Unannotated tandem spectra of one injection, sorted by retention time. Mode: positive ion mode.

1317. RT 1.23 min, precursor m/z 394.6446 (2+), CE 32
347.9777:16 346.1592:17 345.6560:70 329.9652:22 304.1604:18 213.9924:21 205.9510:22 187.9404:65 175.1195:17 173.9610:51 161.9612:100 155.9507:14 149.9611:31 145.9662:74 143.9871:19 143.9506:44 132.9585:38 131.9506:59 129.9709:17 115.9560:15 105.9350:36 102.9477:22 90.9480:34 89.9400:72 72.9372:31 71.9293:23 60.0447:42 55.9346:18

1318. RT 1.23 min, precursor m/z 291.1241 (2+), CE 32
291.1273:8 274.1873:5 195.6127:2 195.1110:16 193.0346:10 187.1084:13 177.5921:12 176.1219:2 175.1526:2 175.1191:39 175.0240:74 165.1011:11 158.0916:2 158.0457:4 157.0420:2 157.0132:42 152.0704:10 147.0289:59 139.0026:36 134.0449:15 130.0506:4 129.0183:100 127.0868:7 111.0084:6 98.9849:9 88.0392:12 72.0813:3 70.0657:2

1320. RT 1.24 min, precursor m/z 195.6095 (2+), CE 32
275.1914:2 274.1870:11 257.1620:3 187.1082:12 177.5946:2 176.1221:8 175.1191:100 158.0927:8 153.0745:3 152.0705:33 142.0884:4 131.0232:2 130.0971:5 129.0193:2 128.0917:2 127.0868:26 116.0708:11 112.0870:2 110.0241:8 99.0914:7 98.0245:3 88.0395:18 85.0398:2 72.0809:11 70.0653:9 70.0291:4 60.0560:9 55.0548:4

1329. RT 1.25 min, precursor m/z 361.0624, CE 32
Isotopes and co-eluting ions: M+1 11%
274.9366:3 215.0162:7 205.0031:5 186.9913:12 169.0356:100 168.9814:5 143.0023:2 141.0402:3 129.1020:5 124.9921:5 110.0717:9 84.0809:4 84.0449:4 60.0452:2

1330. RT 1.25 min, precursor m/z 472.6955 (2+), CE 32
615.2772:6 500.2469:2 472.6923:4 434.1891:3 424.2076:19 423.7076:51 415.1988:5 414.7005:8 409.2026:5 408.7042:18 281.0933:10 280.1607:3 280.0902:100 280.0189:3 263.0638:4 235.0687:4 187.0721:4 175.1189:5 166.1131:4 159.0764:9 129.1023:3 123.0526:3 112.0869:3 110.0712:16 88.0392:3 84.0802:3 84.0442:6 70.0653:4

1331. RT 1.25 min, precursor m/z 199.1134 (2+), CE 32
268.1097:3 267.1092:24 266.1247:10 250.1020:3 249.0981:33 248.1146:22 221.1031:20 220.1198:18 204.0763:2 181.0718:25 176.0817:8 166.0613:4 157.0724:9 156.0771:25 153.0371:3 139.0219:2 135.0262:6 129.0663:7 110.0716:29 87.1002:4 86.0965:100 84.0445:3 83.0606:2 69.0701:13

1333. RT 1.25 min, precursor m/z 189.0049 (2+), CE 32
202.9868:4 184.9761:9 177.0083:4 166.9650:5 158.9959:14 157.0130:22 156.9930:6 149.9895:4 147.9919:29 144.0076:6 140.9861:8 139.0027:100 135.9919:5 135.0023:11 134.0049:16 125.0010:10 118.0754:22 117.0743:9 116.0707:11 115.0066:5 111.0063:21 101.9969:24 92.9915:10 89.0073:9 80.0021:5 68.9971:3 59.0496:3 56.9651:3

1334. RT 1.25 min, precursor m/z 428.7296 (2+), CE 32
428.7306:81 384.9885:100 382.9726:19 376.2085:24 366.9784:49 364.9611:30 356.9938:18 340.9994:18 338.9835:46 320.9725:44 294.9931:47 276.9833:17 269.0140:28 266.9981:30 251.0029:40 248.9872:43 241.0182:20 225.0245:45 223.0081:67 207.0144:16 204.9975:14 197.0294:15 182.9772:57 156.9974:34 129.1025:39 110.0714:63 86.0965:29 84.0810:18

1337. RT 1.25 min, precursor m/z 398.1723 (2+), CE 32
395.1703:6 368.6506:4 368.1413:13 285.1440:4 284.1366:5 268.1112:7 267.1130:13 250.1005:5 249.1022:8 243.1527:5 241.1247:4 226.0822:7 220.1180:4 158.0918:7 157.0800:36 156.0770:100 136.0396:4 131.1183:7 113.0715:7 111.0743:10 110.0715:57 101.0707:6 100.0759:7 88.0394:7 87.1001:7 86.0963:19 84.0808:6 84.0444:14

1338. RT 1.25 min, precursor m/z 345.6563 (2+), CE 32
631.2694:34 433.2045:32 415.1935:13 345.6570:58 336.6519:11 330.6507:12 316.1376:9 307.1321:12 304.1633:39 299.1138:7 269.1267:8 241.0834:9 199.0716:10 181.0605:17 175.1195:48 171.0759:27 158.0923:16 153.0663:18 143.0813:8 126.0549:8 116.0709:12 115.0866:7 112.0870:9 110.0713:11 102.0551:27 84.0445:15 70.0652:14 60.0447:100

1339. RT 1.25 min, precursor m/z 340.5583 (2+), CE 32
423.0066:15 404.9975:20 317.0095:11 267.0043:10 258.1078:49 249.9862:10 248.9910:28 245.0434:15 244.5452:71 241.0809:45 240.0979:13 223.0706:19 222.0354:28 220.0267:20 205.0020:14 195.0768:15 186.9900:19 185.0226:10 157.5364:17 143.0012:28 130.0506:39 129.0660:17 124.9911:25 110.0707:13 102.0550:10 84.9590:11 84.0444:100 74.0594:11

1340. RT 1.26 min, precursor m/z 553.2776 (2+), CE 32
890.4566:9 553.2787:100 517.1901:6 500.5977:9 388.1593:9 361.9427:27 361.1454:8 277.1063:7 274.9331:16 260.0981:9 259.1024:11 241.0861:6 232.0942:7 231.0968:9 216.0971:11 213.0873:7 203.1048:9 129.1030:15 127.7521:5 110.0716:9 105.0664:17 102.0551:8 84.0811:10 84.0441:11

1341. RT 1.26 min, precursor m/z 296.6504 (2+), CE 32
299.0617:100 283.0305:13 281.0511:24 266.9983:4 265.0199:7 225.0425:2 73.0469:3

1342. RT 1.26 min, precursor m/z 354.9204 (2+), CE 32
419.8855:10 353.1588:14 336.8240:9 329.1072:12 327.5843:12 195.0883:15 180.9268:15 129.1024:33 129.0181:20 124.0398:17 110.0716:100 88.0393:16 84.0809:33 84.0446:44 82.2030:9 74.0603:10 56.0497:10

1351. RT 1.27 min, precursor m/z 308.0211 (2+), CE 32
248.9928:6 230.9816:7 212.5098:12 212.0078:100 211.9613:4 203.0027:5 191.0034:4 189.5069:6 189.0053:52 186.9918:5 181.9977:17 180.5011:8 179.9998:74 175.0238:5 167.0105:17 158.9952:8 156.9929:14 149.9890:6 147.9917:16 147.0288:5 144.0076:15 140.9855:6 139.0033:9 135.0020:13 134.0047:7 129.0186:16 124.9963:9 115.9943:6

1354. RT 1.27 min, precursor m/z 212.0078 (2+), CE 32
248.9917:15 230.9822:8 189.0048:15 184.9749:9 181.9970:10 180.5013:12 179.9999:100 170.9945:14 167.9990:10 166.9665:9 166.0024:8 158.9950:31 156.9973:83 149.9892:15 147.9919:67 144.0074:36 140.9861:20 136.9997:10 135.0022:49 134.0050:43 125.0007:40 122.0130:8 115.9943:15 111.0019:11 101.9967:21 92.9915:17 89.0072:9 80.0018:9

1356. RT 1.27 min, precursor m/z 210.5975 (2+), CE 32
345.1197:4 320.1467:2 319.1403:21 302.1244:4 301.1297:17 299.1163:6 284.1029:3 273.1332:6 228.1146:6 175.0245:9 166.0609:4 157.0800:7 157.0130:5 156.0990:2 156.0770:100 147.0288:6 139.0025:5 136.0753:11 129.0184:12 110.0715:44 107.0488:2 95.0609:2 84.0445:15 74.0602:52 58.0655:9 56.0498:25

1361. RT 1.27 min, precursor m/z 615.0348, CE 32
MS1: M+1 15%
423.0074:100 404.9970:84 386.9877:11 361.0082:18 342.9969:9 319.0003:11 317.0188:30 299.0058:9 267.0024:23 255.0186:8 248.9918:91 230.9777:13 223.0131:16 211.0298:10 205.0019:55 186.9917:55 168.9811:23 161.0127:14 158.9973:13 144.9805:8 143.0018:57 140.9867:11 126.9713:9 124.9911:88 115.0067:8 98.9752:29 84.9597:19 56.9651:9

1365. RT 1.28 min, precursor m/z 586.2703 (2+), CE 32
957.4528:4 956.4384:6 954.3880:3 739.3129:3 586.2714:100 577.7608:6 577.2716:6 570.2942:6 560.2477:3 559.7505:4 550.7485:4 433.2424:5 345.1410:4 241.0849:3 240.0939:3 225.0997:3 221.1051:5 218.1497:9 216.0984:24 201.1234:3 199.0722:4 181.0608:8 164.0350:4 129.1022:25 110.0714:23 105.0660:30 84.0809:10 84.0446:6

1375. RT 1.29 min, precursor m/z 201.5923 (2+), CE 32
345.1212:4 319.1388:9 302.1206:3 301.1284:13 299.1131:15 284.1049:4 273.1349:6 228.1147:5 184.1333:9 166.0616:5 165.0651:2 162.0546:4 157.0794:5 156.0993:3 156.0771:100 136.0759:13 136.0518:3 128.1067:3 120.0559:2 113.0951:2 113.0712:3 110.0715:66 107.0491:7 102.0549:2 95.0601:4 84.0444:27 58.0654:22 56.0498:49

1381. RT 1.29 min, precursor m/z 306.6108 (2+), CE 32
345.1197:9 320.1428:10 319.1407:58 302.1284:6 301.1304:19 288.9574:17 287.9559:73 269.9491:8 243.0977:6 241.9528:12 233.9830:15 215.9740:14 211.0987:18 210.5979:100 202.0925:16 201.5923:65 198.9893:6 197.9615:9 172.9904:7 156.1040:6 156.0769:85 136.0755:6 132.9577:8 110.0711:29 84.0447:24 74.0601:53 58.0657:9 56.0497:26

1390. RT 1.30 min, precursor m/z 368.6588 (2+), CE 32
720.3484:8 649.2766:23 614.2357:11 534.2568:34 434.2097:9 433.2034:48 368.6595:20 359.6517:26 325.1435:10 316.1373:14 307.6239:25 304.1638:51 279.6306:13 203.0669:30 200.0574:11 175.1184:41 171.0770:9 166.9324:8 158.0933:10 157.0608:14 116.0710:14 115.0500:10 112.0890:11 105.0662:27 84.0443:8 74.0603:9 70.0654:16 60.0447:100

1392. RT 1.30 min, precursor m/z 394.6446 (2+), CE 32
631.2696:18 433.2068:16 346.1572:24 345.6565:100 336.6506:12 304.1614:23 258.1082:7 241.0844:8 187.9402:16 181.0611:10 175.1190:22 173.9612:11 171.0776:14 161.9617:21 157.0607:7 145.9663:18 143.9508:13 137.0450:16 132.9580:8 131.9508:13 105.9349:9 102.0549:11 90.9478:8 89.9397:14 84.0447:13 72.9375:8 70.0653:9 60.0446:60

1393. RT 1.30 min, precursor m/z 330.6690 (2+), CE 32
556.2726:17 390.1985:23 373.1720:47 372.1873:21 321.6638:11 313.6427:23 270.1262:20 262.1389:27 240.1338:38 239.1506:29 237.0867:17 226.1189:24 209.0919:47 172.0719:24 167.0821:17 144.0768:14 139.0866:15 134.0449:14 129.1023:100 127.0503:15 110.0239:12 101.0710:17 88.0394:58 87.0553:49 84.0808:31 84.0445:11 72.0809:54 70.0291:14

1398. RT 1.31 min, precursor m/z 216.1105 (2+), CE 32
284.1629:21 258.1427:29 198.9816:40 188.1050:16 173.9857:16 170.9141:32 142.5858:19 130.0874:27 129.1024:41 128.0712:45 110.0600:100 84.0815:84 84.0444:81 84.0345:16 82.0653:20 72.0806:23

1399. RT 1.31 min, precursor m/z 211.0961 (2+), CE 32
345.1168:4 320.1461:3 319.1404:16 302.1273:4 301.1295:16 299.1124:8 273.1297:4 228.1110:7 215.8516:3 166.0625:4 157.0798:6 156.9981:3 156.0769:100 156.0476:4 136.0749:11 111.0719:2 110.0715:44 84.0444:17 74.0601:50 58.0652:8 56.0498:26

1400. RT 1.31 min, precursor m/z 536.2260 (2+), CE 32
885.3708:2 771.3293:4 656.3000:8 536.2267:100 528.2145:4 527.7128:11 527.2195:4 519.2510:10 484.2008:5 483.7080:3 478.7159:7 443.1969:8 434.6799:3 417.1650:2 404.2243:10 328.6592:8 301.1132:2 276.1667:4 253.0931:4 187.0725:7 175.1189:8 159.0767:16 158.0932:5 141.0654:4 112.0863:3 110.0712:20 88.0394:5 87.0553:6

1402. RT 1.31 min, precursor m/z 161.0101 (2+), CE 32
165.0068:9 161.0116:75 159.0135:12 147.9583:10 146.9948:27 143.0342:17 143.0022:43 133.0178:21 132.9778:13 132.9560:26 125.0233:12 124.9910:26 118.9562:10 115.0388:16 115.0062:15 113.0235:69 111.0033:9 102.9705:11 101.9968:14 101.0236:15 99.0078:21 98.9598:16 97.0286:35 85.0287:9 84.9598:100 83.0077:9 69.0338:18 56.9651:17

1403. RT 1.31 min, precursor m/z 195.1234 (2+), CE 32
276.1556:5 259.1474:4 258.1449:33 241.1172:3 240.1340:8 222.1232:4 175.1198:2 157.0970:5 147.1129:16 130.1059:2 130.0864:17 129.1023:46 128.9866:2 125.0709:3 121.0402:2 102.0547:5 101.1072:3 87.1002:4 86.0965:100 84.0809:27 84.0445:8 69.0700:12

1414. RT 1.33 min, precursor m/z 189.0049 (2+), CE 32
158.9972:2 145.0503:2 143.0023:4 139.0025:5 130.0501:11 124.9903:3 118.0753:11 117.0740:4 116.0709:5 103.0389:12 87.0443:3 85.0284:100 84.0446:5

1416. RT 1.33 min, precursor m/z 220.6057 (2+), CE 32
303.1441:6 285.1338:8 267.1122:2 257.1396:10 249.1005:3 220.6060:15 212.1215:4 201.9556:3 198.1040:5 197.6031:24 156.0768:33 147.0668:3 120.0802:4 111.0748:5 110.0717:100 93.0447:3 84.0444:6 83.0602:4 82.0653:2

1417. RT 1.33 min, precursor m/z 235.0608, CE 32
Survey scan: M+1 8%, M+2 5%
235.0607:100 217.0498:4

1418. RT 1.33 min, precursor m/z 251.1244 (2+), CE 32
397.1833:4 388.1659:4 387.1628:29 386.1777:20 358.1841:9 315.1784:7 272.1350:24 271.1523:2 269.0369:5 256.1144:2 255.1084:26 254.1268:3 233.0151:25 215.0055:5 213.0879:6 212.1063:3 196.0609:4 195.0773:4 195.0013:4 194.0857:4 176.9888:9 158.9783:7 136.0753:5 116.0706:42 88.0394:15 85.0288:3 71.0687:3 70.0652:100

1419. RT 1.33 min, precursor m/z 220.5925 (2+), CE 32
303.1444:6 285.1345:7 257.1395:11 249.0971:2 212.1195:3 201.9518:3 198.1049:5 197.6028:23 166.0603:2 156.0768:33 147.0659:3 120.0811:5 111.0750:4 110.0717:100 93.0450:4 84.0446:5 83.0606:4 82.0657:2

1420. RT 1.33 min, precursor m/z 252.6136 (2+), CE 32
406.2222:7 375.1792:6 358.1507:26 340.1413:8 275.1254:22 235.1186:14 234.0187:10 224.0914:15 196.0906:8 195.0879:100 185.1651:11 178.0611:29 167.0926:27 166.0621:7 156.0771:39 150.0665:8 136.0755:24 130.0502:34 122.0709:12 116.0704:8 110.0714:60 107.0492:14 102.0550:20 88.0396:10 86.0963:12 84.0445:70 72.0808:51 70.0653:10

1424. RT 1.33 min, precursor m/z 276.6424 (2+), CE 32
330.1451:16 267.0013:24 259.6183:22 259.0936:34 258.1458:67 248.9917:75 241.0788:20 223.0138:22 205.0025:63 186.9918:29 161.0129:20 158.9971:17 148.0610:27 147.1135:18 147.0768:18 143.0017:66 140.9855:14 130.0867:18 130.0503:93 129.1024:92 124.9912:100 107.0487:22 102.0546:23 98.9757:20 87.0553:24 84.9594:28 84.0809:73 84.0445:73

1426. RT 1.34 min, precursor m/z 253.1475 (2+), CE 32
406.2183:10 358.1517:26 340.1432:10 293.1345:8 275.1246:27 261.0992:6 251.1510:18 235.1200:26 235.0525:8 235.0132:9 196.0895:9 195.0878:100 185.1653:13 178.0614:33 167.0929:30 166.0609:12 156.0770:62 150.0663:9 136.0759:25 130.0501:39 122.0713:12 110.0715:80 107.0497:10 102.0549:19 86.0966:20 84.0445:71 72.0809:72 55.0546:7

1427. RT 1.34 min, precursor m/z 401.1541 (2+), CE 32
384.1502:21 357.2164:9 341.1455:16 273.1180:13 253.0941:12 244.1398:11 227.0668:19 213.0911:12 212.1058:9 209.0523:8 201.0996:16 199.1170:8 199.0706:10 181.0617:17 175.1191:100 158.0921:79 120.0648:28 116.0710:48 115.0867:32 113.0708:17 112.0872:39 110.0717:44 100.2885:11 88.0385:9 84.0806:13 84.0440:23 74.0597:9 70.0653:49

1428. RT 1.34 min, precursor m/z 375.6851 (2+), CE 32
357.9804:19 315.9740:8 313.9952:31 288.0159:8 271.9856:20 270.0975:9 270.0063:75 260.0215:11 243.9894:35 242.0105:58 224.0012:37 219.9892:31 215.9944:21 214.0165:8 201.9799:59 199.9982:11 197.9842:15 195.0876:18 173.9855:33 156.0767:10 155.9743:100 147.0760:11 136.0755:13 129.1019:18 110.0715:12 84.0804:17 84.0444:18 60.0445:9

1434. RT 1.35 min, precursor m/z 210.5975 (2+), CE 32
319.1416:21 301.1307:17 273.1337:7 229.0033:10 196.9206:10 196.0085:14 186.9399:7 183.9132:16 175.4706:6 175.0252:9 174.9732:14 168.9263:16 164.0704:26 164.0298:7 157.0791:6 156.9620:5 156.0769:100 144.9972:24 136.0764:13 130.9832:6 129.0188:18 110.0712:51 84.0446:25 74.0602:53 72.9184:5 58.0655:8 56.0499:28 55.0544:6

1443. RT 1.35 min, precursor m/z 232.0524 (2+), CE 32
251.0260:48 223.0473:17 215.0048:18 214.5434:20 214.0419:100 205.5377:19 205.0368:95 196.0318:18 193.0186:11 184.0132:23 177.0580:26 177.0233:11 175.0084:7 171.9951:7 167.9947:9 165.0057:7 162.9902:12 159.0474:73 158.9806:10 155.9998:12 153.9844:7 143.9821:18 135.0118:23 134.9763:27 126.0168:22 125.9717:9 117.0124:7 78.9848:8

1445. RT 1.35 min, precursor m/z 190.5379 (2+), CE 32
269.0396:3 252.0271:3 251.0256:37 234.0176:3 233.0155:33 215.0057:11 194.9990:5 177.0580:17 176.9921:8 175.9730:3 172.0983:4 159.0474:100 158.9830:8 149.0264:3 144.9581:3 144.0648:2 135.0240:9 131.0530:3 131.0159:12 130.0501:64 126.0169:14 117.0114:4 111.0112:7 102.0548:6 96.9949:5 84.0445:34 78.9846:3 61.0397:3

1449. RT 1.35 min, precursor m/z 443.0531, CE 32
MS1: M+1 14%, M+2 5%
443.0529:10 425.0366:36 407.0281:48 389.0215:2 369.0060:5 352.0014:3 351.0007:8 332.9893:3 326.9617:2 308.9512:3 294.9747:6 270.9425:3 269.0363:25 266.9979:10 252.9310:3 251.0259:100 248.9882:9 246.9039:3 233.0154:57 215.0048:20 176.9893:6 158.9784:7

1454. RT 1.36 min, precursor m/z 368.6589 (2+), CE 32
649.2759:19 534.2520:28 433.2054:50 368.6611:26 359.6591:31 351.0016:14 349.9974:21 337.9941:28 331.9897:15 325.9582:25 311.9753:40 307.9491:16 307.6253:24 304.1635:41 294.9757:17 270.9395:25 266.9968:16 263.9045:23 261.8900:19 246.9024:35 236.0643:19 203.0653:26 175.1198:42 105.0658:25 74.0602:14 70.0651:17 70.0289:15 60.0447:100

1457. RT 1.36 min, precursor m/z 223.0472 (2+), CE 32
251.0261:8 233.0153:8 227.0223:8 225.0430:100 215.0042:3 214.5439:3 214.0417:13 209.0122:7 207.0326:27 205.5383:3 205.0368:17 196.0315:4 184.0132:4 177.0579:3 175.0073:2 162.9898:4 159.0473:12 156.0003:3 143.9819:5 135.0118:5 134.9763:7 126.0165:4 125.9718:3

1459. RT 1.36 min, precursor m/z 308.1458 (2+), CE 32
511.2234:9 501.2182:19 500.2207:8 467.1527:10 466.1689:9 442.1746:9 441.1837:7 386.2061:10 352.1263:8 327.1399:7 289.9907:18 282.6078:6 270.1159:7 255.1086:6 251.1073:7 196.0606:9 179.0562:26 161.0450:37 160.0494:7 159.0475:9 137.0073:7 130.0500:20 116.0708:60 112.0873:7 88.0395:27 87.0554:27 70.0653:100 70.0294:7

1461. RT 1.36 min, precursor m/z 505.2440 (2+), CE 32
696.3992:4 568.3338:8 483.7514:42 483.2494:100 474.7385:6 474.2419:5 447.7299:3 438.7246:3 431.2752:8 425.7349:3 412.7248:4 404.2162:5 403.7242:2 270.1086:7 249.0974:4 242.1148:3 221.1027:4 218.1495:3 197.1031:3 195.0873:4 159.0767:18 141.0656:3 129.1017:6 114.0549:3 110.0715:18 101.0709:3 84.0807:4 84.0445:5

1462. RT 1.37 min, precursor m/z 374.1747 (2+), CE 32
504.2181:19 438.2074:20 410.2166:9 374.1746:100 365.6616:21 365.1666:8 358.1489:18 316.6608:20 310.1403:32 308.1435:8 301.1349:7 228.0666:7 226.1182:10 209.0916:14 195.0876:44 178.0607:11 167.0919:21 147.0765:80 136.0759:77 131.0533:7 130.0499:57 129.1026:63 110.0717:38 102.0541:16 101.0705:19 88.0391:17 84.0808:32 84.0444:37

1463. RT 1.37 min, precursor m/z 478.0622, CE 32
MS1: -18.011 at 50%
442.0396:11 425.0361:2 424.0304:100 407.0210:3 406.0223:11 368.0036:24 351.0012:15 349.9967:8 337.9930:4 332.9899:3 331.9807:4 325.9581:6 311.9752:2 308.9527:2 307.9447:6 294.9739:4 284.0011:4 270.9420:4 266.9989:4 265.9897:5 263.9045:2 261.8903:3 248.9885:4 246.9018:5 235.9805:6 209.9657:3 183.9110:5 168.9253:3

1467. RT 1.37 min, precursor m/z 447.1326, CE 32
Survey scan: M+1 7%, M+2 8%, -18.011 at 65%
429.0333:3 411.0249:13 393.0623:3 255.0187:5 247.0931:2 237.0101:3 235.0608:100 110.0714:7

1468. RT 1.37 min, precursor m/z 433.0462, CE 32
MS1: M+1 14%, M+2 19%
433.0463:65 415.0356:91 397.0232:25 372.9874:18 359.0094:100 348.9494:4 340.9988:10 335.0886:5 334.9738:26 328.9993:4 318.9381:5 316.9623:34 310.9325:6 306.9066:4 302.9822:6 300.9251:3 298.9496:8 292.9254:11 286.9513:4 280.9307:3 278.9492:5 272.9199:3 262.9163:3 261.0616:9 254.9102:40 236.8990:9 218.8901:5 159.0486:5

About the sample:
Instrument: Thermo Q Exactive HF-X Orbitrap
Study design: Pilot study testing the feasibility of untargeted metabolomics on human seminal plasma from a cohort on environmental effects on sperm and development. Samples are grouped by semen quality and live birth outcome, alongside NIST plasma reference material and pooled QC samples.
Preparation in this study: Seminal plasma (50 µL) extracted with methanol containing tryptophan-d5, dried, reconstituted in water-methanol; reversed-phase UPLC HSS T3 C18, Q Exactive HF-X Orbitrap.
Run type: pooled QC
Sample: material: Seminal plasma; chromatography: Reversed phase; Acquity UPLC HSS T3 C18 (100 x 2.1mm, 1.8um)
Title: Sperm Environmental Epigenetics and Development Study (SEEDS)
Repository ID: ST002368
